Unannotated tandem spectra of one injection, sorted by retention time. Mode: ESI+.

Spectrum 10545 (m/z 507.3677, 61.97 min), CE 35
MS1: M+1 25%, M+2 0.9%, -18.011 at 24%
295.184  66 | 296.229  39 | 325.400  36 | 394.398  44 | 453.355  50
454.491  76 | 471.419  183 | 472.493  250 | 489.440  847 | 490.429  999

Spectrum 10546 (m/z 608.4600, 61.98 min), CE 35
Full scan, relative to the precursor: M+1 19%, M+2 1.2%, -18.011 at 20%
459.472  81 | 463.430  186 | 464.386  77 | 475.459  103 | 489.410  84
553.510  101 | 571.505  357 | 572.494  173 | 589.444  999 | 590.511  521

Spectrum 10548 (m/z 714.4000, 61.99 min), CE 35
265.086  275 | 383.151  401 | 384.170  433 | 478.122  739 | 560.309  368
578.329  510 | 595.590  406 | 596.212  999 | 678.366  338 | 696.291  663

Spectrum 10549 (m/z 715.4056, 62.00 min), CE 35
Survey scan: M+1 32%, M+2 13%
267.103  564 | 268.161  60 | 349.243  174 | 367.165  305 | 385.150  999
386.221  164 | 597.145  150 | 679.243  72 | 697.269  178 | 698.283  51

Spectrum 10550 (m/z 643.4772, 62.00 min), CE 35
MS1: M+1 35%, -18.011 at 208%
312.952  236 | 402.401  341 | 414.227  251 | 458.348  271 | 481.551  657
511.752  281 | 612.222  999 | 626.425  516 | 627.727  212 | 629.141  739

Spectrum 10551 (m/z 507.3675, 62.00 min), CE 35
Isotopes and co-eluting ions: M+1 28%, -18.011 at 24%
295.146  62 | 296.201  52 | 394.236  62 | 435.702  34 | 453.708  40
454.544  83 | 471.409  108 | 472.419  271 | 489.392  351 | 490.487  999

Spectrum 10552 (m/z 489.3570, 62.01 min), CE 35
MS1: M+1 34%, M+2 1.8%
333.251  19 | 355.419  44 | 373.339  38 | 375.401  28 | 417.369  25
435.371  122 | 443.519  22 | 453.490  275 | 461.546  22 | 471.408  999

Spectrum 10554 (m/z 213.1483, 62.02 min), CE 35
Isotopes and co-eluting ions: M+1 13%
195.101  999

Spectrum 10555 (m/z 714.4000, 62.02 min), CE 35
265.101  161 | 383.161  285 | 384.253  256 | 478.224  599 | 560.203  264
578.298  385 | 596.033  999 | 678.327  270 | 695.420  133 | 696.355  527

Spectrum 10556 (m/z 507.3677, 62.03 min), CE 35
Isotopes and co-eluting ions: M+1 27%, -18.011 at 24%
296.258  49 | 356.360  30 | 376.398  31 | 394.410  33 | 436.292  64
454.354  82 | 471.813  41 | 472.438  242 | 489.480  119 | 490.518  999

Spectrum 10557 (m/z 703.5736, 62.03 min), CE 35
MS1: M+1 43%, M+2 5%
255.050  31 | 266.932  34 | 337.363  63 | 355.295  128 | 367.303  34
371.259  48 | 373.340  999 | 605.122  36 | 685.070  89 | 685.678  569

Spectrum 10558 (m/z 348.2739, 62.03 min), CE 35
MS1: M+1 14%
173.052  417 | 207.104  411 | 214.241  999 | 291.144  478 | 296.366  381
301.135  396 | 314.042  416 | 329.230  569 | 331.268  832 | 345.334  542

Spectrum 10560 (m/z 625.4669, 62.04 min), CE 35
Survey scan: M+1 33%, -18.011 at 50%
295.305  67 | 435.285  80 | 475.369  48 | 477.308  61 | 493.406  75
507.358  84 | 571.452  166 | 589.385  699 | 606.717  120 | 607.427  999

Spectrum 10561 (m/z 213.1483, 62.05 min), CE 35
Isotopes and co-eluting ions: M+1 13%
195.017  999

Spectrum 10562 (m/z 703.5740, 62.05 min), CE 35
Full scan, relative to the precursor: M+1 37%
337.272  103 | 355.369  97 | 369.262  132 | 370.198  167 | 371.294  252
373.366  999 | 390.303  59 | 626.446  45 | 684.425  183 | 685.585  409

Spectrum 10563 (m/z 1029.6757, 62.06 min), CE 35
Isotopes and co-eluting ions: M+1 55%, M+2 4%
383.461  999 | 423.263  788 | 496.304  308 | 583.732  385 | 761.490  156
788.605  301 | 829.514  519 | 911.559  127 | 985.343  207 | 1011.370  550

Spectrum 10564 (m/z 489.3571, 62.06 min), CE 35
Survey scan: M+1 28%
333.402  17 | 337.378  16 | 355.416  51 | 373.437  41 | 375.401  26
417.438  28 | 435.407  109 | 453.433  323 | 461.408  21 | 471.431  999

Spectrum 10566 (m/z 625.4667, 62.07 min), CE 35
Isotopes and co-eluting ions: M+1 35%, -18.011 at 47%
295.192  81 | 435.469  42 | 477.416  45 | 489.499  60 | 493.542  64
507.256  84 | 571.496  219 | 589.392  797 | 606.746  170 | 607.418  999

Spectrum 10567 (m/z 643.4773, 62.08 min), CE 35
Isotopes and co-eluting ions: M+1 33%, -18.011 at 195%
227.101  152 | 287.201  106 | 357.854  133 | 419.141  102 | 525.378  135
554.619  230 | 576.205  135 | 581.501  138 | 593.254  316 | 625.500  999

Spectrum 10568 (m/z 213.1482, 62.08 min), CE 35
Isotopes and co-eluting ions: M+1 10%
195.060  999

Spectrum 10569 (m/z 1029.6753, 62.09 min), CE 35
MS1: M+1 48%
945.279  999 | 998.314  891

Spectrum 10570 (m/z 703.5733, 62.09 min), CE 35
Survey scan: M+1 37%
255.109  74 | 337.140  122 | 355.279  78 | 369.259  135 | 370.259  344
371.236  303 | 372.312  295 | 373.257  999 | 684.516  121 | 685.557  550

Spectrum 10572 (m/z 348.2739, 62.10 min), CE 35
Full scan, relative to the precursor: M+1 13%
155.029  38 | 172.945  360 | 190.075  11 | 195.009  112 | 213.000  999
277.149  11 | 295.262  230 | 312.303  87 | 313.141  226 | 330.174  25

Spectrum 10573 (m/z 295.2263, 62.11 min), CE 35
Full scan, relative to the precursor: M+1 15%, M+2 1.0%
165.106  22 | 171.112  12 | 179.117  11 | 211.015  16 | 241.253  16
259.210  28 | 277.225  999

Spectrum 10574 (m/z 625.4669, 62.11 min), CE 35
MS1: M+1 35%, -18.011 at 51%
295.073  58 | 435.390  62 | 475.462  44 | 477.266  43 | 493.348  75
507.219  109 | 571.463  150 | 589.465  632 | 606.711  142 | 607.415  999

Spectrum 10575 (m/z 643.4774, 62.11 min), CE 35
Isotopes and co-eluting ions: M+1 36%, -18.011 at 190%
325.312  154 | 571.551  643 | 589.323  352 | 607.524  999 | 624.396  393
625.142  729 | 625.770  273

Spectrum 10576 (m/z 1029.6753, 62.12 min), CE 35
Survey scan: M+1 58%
318.965  481 | 384.412  951 | 548.043  447 | 551.406  974 | 710.786  340
716.912  409 | 750.504  999 | 846.740  488 | 935.205  843 | 1010.393  585

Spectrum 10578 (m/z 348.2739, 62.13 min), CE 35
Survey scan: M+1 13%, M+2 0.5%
155.031  75 | 172.847  343 | 195.016  55 | 212.967  999 | 295.229  241
312.111  38 | 313.083  297 | 330.314  26

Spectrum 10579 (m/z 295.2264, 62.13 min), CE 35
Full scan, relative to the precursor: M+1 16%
165.130  19 | 171.017  17 | 179.224  12 | 193.222  10 | 211.130  10
241.268  15 | 259.241  47 | 277.191  999

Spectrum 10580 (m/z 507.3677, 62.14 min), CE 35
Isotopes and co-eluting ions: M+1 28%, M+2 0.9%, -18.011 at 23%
277.344  57 | 295.184  121 | 325.392  49 | 355.359  34 | 375.379  30
393.348  42 | 435.463  53 | 453.436  82 | 471.492  270 | 489.359  999

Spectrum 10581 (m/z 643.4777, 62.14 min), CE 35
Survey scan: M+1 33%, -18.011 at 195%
401.194  470 | 424.970  102 | 463.438  166 | 478.171  132 | 510.411  300
589.263  262 | 599.348  108 | 607.549  485 | 624.783  161 | 625.474  999

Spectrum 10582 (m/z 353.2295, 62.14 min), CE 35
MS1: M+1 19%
194.961  31 | 235.170  213 | 253.225  68 | 261.129  19 | 278.311  14
281.024  15 | 307.357  19 | 317.293  53 | 335.323  999 | 343.665  14

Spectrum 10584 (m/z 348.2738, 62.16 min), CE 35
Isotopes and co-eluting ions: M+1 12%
108.876  12 | 154.940  86 | 172.891  446 | 195.113  75 | 212.887  999
295.248  243 | 312.269  81 | 312.992  348 | 330.153  45

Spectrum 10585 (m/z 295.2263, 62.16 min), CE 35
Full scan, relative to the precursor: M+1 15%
165.112  17 | 171.079  18 | 211.180  15 | 241.186  16 | 259.238  31
277.193  999

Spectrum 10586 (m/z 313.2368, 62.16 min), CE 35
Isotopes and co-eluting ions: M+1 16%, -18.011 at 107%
277.220  41 | 295.097  999

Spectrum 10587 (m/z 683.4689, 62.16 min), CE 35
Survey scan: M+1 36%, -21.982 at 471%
235.195  61 | 317.352  133 | 335.321  325 | 353.216  999 | 525.227  29
547.479  36 | 565.285  260 | 629.398  63 | 647.396  235 | 665.453  340

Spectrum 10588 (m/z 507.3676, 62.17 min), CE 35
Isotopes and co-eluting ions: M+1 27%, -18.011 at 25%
295.241  99 | 325.339  41 | 373.327  25 | 375.351  24 | 391.346  31
393.425  39 | 435.426  50 | 453.444  79 | 471.407  240 | 489.416  999

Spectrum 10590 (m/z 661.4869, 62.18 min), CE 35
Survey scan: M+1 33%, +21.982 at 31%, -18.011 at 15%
369.259  511 | 406.276  399 | 561.401  786 | 572.121  999 | 576.623  377
581.817  298 | 625.101  337 | 643.557  873 | 644.573  354 | 650.686  815

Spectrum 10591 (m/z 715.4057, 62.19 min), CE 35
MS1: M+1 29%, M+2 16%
267.095  508 | 349.270  213 | 367.300  236 | 384.363  179 | 385.141  999
557.051  126 | 578.151  113 | 596.103  205 | 696.220  189 | 697.345  171

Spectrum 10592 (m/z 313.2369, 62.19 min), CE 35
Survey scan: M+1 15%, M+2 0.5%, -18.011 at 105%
200.975  11 | 253.063  14 | 277.294  60 | 295.277  999

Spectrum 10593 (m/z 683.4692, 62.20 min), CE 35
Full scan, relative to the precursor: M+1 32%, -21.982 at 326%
205.237  39 | 235.154  100 | 317.378  177 | 335.257  348 | 353.310  999
525.315  44 | 565.256  273 | 646.062  56 | 647.426  205 | 665.377  237

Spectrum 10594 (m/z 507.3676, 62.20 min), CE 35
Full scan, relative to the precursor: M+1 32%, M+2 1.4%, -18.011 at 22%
277.217  57 | 295.213  137 | 373.378  32 | 377.338  36 | 393.366  41
435.441  61 | 453.511  65 | 461.405  36 | 471.493  286 | 489.390  999

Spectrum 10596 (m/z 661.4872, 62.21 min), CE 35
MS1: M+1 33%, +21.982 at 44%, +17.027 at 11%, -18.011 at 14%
241.171  282 | 427.406  257 | 480.414  239 | 481.039  225 | 499.349  567
605.255  230 | 615.611  240 | 642.739  299 | 643.465  999 | 650.211  594

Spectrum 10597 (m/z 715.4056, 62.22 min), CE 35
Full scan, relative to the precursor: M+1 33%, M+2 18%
267.071  461 | 349.208  236 | 367.203  303 | 385.191  999 | 478.241  143
557.101  181 | 596.142  315 | 597.149  132 | 696.231  258 | 697.264  200

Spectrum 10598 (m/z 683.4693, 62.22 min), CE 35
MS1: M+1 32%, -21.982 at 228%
252.834  22 | 317.315  239 | 335.249  236 | 353.195  999 | 525.321  39
565.258  201 | 629.483  63 | 647.497  82 | 665.456  275 | 666.290  25

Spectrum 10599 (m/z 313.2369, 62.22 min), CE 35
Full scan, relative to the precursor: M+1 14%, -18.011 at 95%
171.092  14 | 251.204  18 | 257.137  13 | 259.147  16 | 277.338  39
295.195  999

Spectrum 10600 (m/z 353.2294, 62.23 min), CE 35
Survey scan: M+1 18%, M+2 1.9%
195.132  113 | 225.171  19 | 235.189  217 | 253.102  64 | 259.245  21
273.772  22 | 299.046  25 | 323.992  21 | 335.215  999 | 336.362  19

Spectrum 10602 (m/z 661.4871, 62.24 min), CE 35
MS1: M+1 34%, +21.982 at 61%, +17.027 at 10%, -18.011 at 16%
209.047  283 | 484.492  289 | 499.076  400 | 529.652  600 | 543.308  293
623.476  454 | 633.857  582 | 643.368  999 | 644.180  474 | 647.594  781

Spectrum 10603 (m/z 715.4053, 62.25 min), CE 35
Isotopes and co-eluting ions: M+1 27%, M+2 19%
267.121  404 | 349.265  236 | 367.287  308 | 384.358  139 | 385.224  999
557.091  239 | 596.127  180 | 597.060  133 | 696.191  211 | 697.329  195

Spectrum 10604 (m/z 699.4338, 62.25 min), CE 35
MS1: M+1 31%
251.127  33 | 333.289  97 | 351.348  33 | 369.236  999 | 581.182  15
663.440  11 | 681.335  56

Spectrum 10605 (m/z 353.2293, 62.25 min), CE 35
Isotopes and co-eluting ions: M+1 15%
147.181  20 | 156.965  18 | 195.044  115 | 223.243  16 | 235.099  164
253.259  20 | 261.258  51 | 278.154  16 | 317.318  151 | 335.285  999

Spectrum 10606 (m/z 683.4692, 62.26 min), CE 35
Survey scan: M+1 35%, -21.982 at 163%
335.404  171 | 336.208  425 | 353.178  999 | 354.255  630 | 525.264  269
565.398  165 | 566.363  226 | 630.176  299 | 648.653  320 | 665.413  332

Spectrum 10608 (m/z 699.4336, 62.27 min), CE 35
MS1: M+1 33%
211.123  11 | 251.126  22 | 333.200  87 | 351.093  41 | 369.268  999
581.300  13 | 681.526  59

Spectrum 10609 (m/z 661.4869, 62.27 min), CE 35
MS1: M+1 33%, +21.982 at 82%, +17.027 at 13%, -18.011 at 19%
463.370  489 | 644.398  999

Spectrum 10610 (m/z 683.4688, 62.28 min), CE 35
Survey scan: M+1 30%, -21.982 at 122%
317.318  151 | 335.170  184 | 336.283  103 | 353.275  999 | 354.219  319
565.263  149 | 566.361  69 | 647.376  91 | 665.452  236 | 666.429  184

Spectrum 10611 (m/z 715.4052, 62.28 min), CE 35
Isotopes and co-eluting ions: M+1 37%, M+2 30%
267.072  193 | 268.090  187 | 349.227  144 | 350.267  175 | 367.156  145
368.121  168 | 369.235  167 | 385.079  618 | 386.108  680 | 387.215  999

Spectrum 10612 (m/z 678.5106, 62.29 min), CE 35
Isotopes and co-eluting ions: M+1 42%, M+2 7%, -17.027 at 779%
420.302  224 | 481.994  421 | 484.802  285 | 493.671  535 | 497.482  395
517.202  159 | 518.596  589 | 567.230  306 | 641.780  999 | 659.737  461

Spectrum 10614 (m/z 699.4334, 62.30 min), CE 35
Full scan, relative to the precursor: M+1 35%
211.085  14 | 251.246  19 | 333.298  118 | 351.270  45 | 369.242  999
581.292  24 | 681.542  50

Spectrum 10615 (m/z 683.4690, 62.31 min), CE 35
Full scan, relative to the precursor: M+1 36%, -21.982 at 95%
317.299  256 | 335.288  184 | 353.234  999 | 354.372  293 | 370.229  83
525.364  75 | 565.274  158 | 647.599  102 | 665.430  328 | 666.439  135

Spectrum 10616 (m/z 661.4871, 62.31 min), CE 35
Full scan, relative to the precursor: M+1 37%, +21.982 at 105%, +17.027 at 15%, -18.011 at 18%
329.973  598 | 363.225  537 | 383.279  688 | 561.428  677 | 574.590  987
603.392  483 | 626.336  511 | 633.196  634 | 643.532  999 | 644.329  666

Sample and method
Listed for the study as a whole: food metagenome, blank sample
MS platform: LTQ-FT (Thermo Fisher Scientific)
Sample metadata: organism: food metagenome; food: Bread
Dataset: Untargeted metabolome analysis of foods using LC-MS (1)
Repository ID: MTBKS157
